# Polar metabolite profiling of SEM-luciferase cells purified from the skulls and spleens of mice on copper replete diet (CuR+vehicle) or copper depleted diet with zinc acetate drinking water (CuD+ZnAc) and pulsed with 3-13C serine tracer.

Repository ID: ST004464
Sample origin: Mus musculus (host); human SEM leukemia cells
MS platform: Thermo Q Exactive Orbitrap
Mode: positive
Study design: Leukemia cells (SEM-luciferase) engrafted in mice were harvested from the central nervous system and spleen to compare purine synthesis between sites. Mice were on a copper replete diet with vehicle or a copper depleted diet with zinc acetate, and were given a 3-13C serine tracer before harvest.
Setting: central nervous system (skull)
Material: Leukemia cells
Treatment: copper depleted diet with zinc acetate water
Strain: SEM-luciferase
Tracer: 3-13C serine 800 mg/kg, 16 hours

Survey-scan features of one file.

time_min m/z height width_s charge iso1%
1.60 85.076 1.2e6 8 - -
1.60 119.081 3.7e5 7 - -
1.61 71.939 9.3e5 8 - -
1.63 675.643 3.1e5 6 - -
1.65 909.518 8.1e5 9 1 53
1.65 762.497 4.6e5 12 1 50
1.65 603.499 4.1e5 8 - -
1.65 884.514 3.4e5 8 - -
1.65 339.273 2.6e5 8 - -
1.67 788.513 1.5e6 9 1 54
1.67 627.500 1.5e6 9 1 39
1.67 836.515 1.4e6 8 1 60
1.67 902.547 1.2e6 12 1 59
1.67 812.514 1.2e6 9 1 68
1.67 838.528 8.8e5 7 1 55
1.67 814.528 8.7e5 8 1 52
1.67 887.536 8.0e5 10 1 64
1.67 840.544 6.5e5 10 1 58
1.67 577.485 6.2e5 10 1 46
1.67 885.519 5.8e5 8 1 54
1.67 880.560 5.0e5 14 1 44
1.67 625.485 4.2e5 10 - -
1.67 771.483 4.2e5 8 - -
1.67 826.528 3.8e5 8 - -
1.67 834.497 3.7e5 7 - -
1.67 776.522 3.6e5 6 - -
1.67 385.254 3.3e5 15 - -
1.67 907.503 3.2e5 7 - -
1.67 876.530 3.2e5 10 - -
1.67 429.264 3.0e5 6 - -
1.67 810.493 2.8e5 12 - -
1.67 326.364 2.6e5 47 - -
1.67 863.534 2.1e5 6 - -
1.67 247.160 1.9e5 86 - -
1.69 943.395 5.1e5 10 1 53
1.69 749.499 3.0e5 12 - -
1.69 793.525 2.9e5 18 - -
1.69 605.515 2.7e5 6 - -
1.69 930.578 2.1e5 8 - -
1.71 902.366 1.0e6 9 1 64
1.71 930.398 8.9e5 7 1 53
1.71 745.524 8.8e5 51 - -
1.71 750.509 8.2e5 26 1 48
1.71 103.086 6.5e5 9 - -
1.71 885.339 6.1e5 9 1 48
1.71 718.504 5.5e5 44 1 54
1.71 332.317 4.6e5 58 - -
1.71 824.620 3.7e5 8 - -
1.71 786.493 3.4e5 14 - -
1.71 878.542 3.0e5 10 - -
1.71 918.343 2.4e5 5 - -
1.71 654.297 2.3e5 6 - -
1.71 270.308 1.7e5 23 - -
1.73 799.607 4.1e5 17 - -
1.73 676.269 2.7e5 7 - -
1.75 742.504 9.3e5 29 1 63
1.75 719.311 5.3e5 10 - -
1.75 820.588 5.1e5 24 1 76
1.75 674.254 4.7e5 13 - -
1.75 864.616 4.3e5 16 - -
1.75 614.449 2.9e5 13 - -
1.75 702.504 2.4e5 9 - -
1.77 774.604 1.2e6 26 1 65
1.77 753.530 1.1e6 30 - -
1.77 804.520 1.1e6 31 - -
1.77 184.072 1.0e6 23 - -
1.77 856.554 9.7e5 17 1 57
1.77 90.066 9.2e5 25 - -
1.77 740.488 8.9e5 26 1 56
1.77 818.607 5.8e5 59 - -
1.77 86.950 5.6e5 24 - -
1.77 89.842 5.4e5 24 - -
1.77 716.525 5.0e5 26 - -
1.77 844.623 4.7e5 56 1 62
1.77 538.485 4.6e5 21 - -
1.77 90.177 4.1e5 20 - -
1.77 87.735 4.1e5 20 - -
1.77 87.621 3.6e5 7 - -
1.77 90.176 3.4e5 15 - -
1.77 800.584 3.4e5 10 - -
1.77 312.218 3.2e5 8 - -
1.77 700.539 3.2e5 13 - -
1.77 350.273 3.1e5 7 - -
1.77 846.637 2.9e5 8 - -
1.77 87.733 2.9e5 13 - -
1.77 589.133 2.5e5 8 - -
1.77 691.281 2.2e5 5 - -
1.79 770.572 1.5e6 26 1 59
1.79 724.494 1.5e6 33 1 46
1.79 87.398 1.4e6 24 - -
1.79 704.492 1.3e6 18 - -
1.79 854.539 1.2e6 26 1 53
1.79 772.552 1.2e6 23 1 55
1.79 858.570 1.1e6 24 1 54
1.79 84.620 1.0e6 23 - -
1.79 747.539 1.0e6 24 1 33
1.79 774.567 1.0e6 24 1 50
1.79 585.192 9.1e5 22 1 37
1.79 436.316 9.0e5 16 1 26
1.79 84.285 8.7e5 23 - -
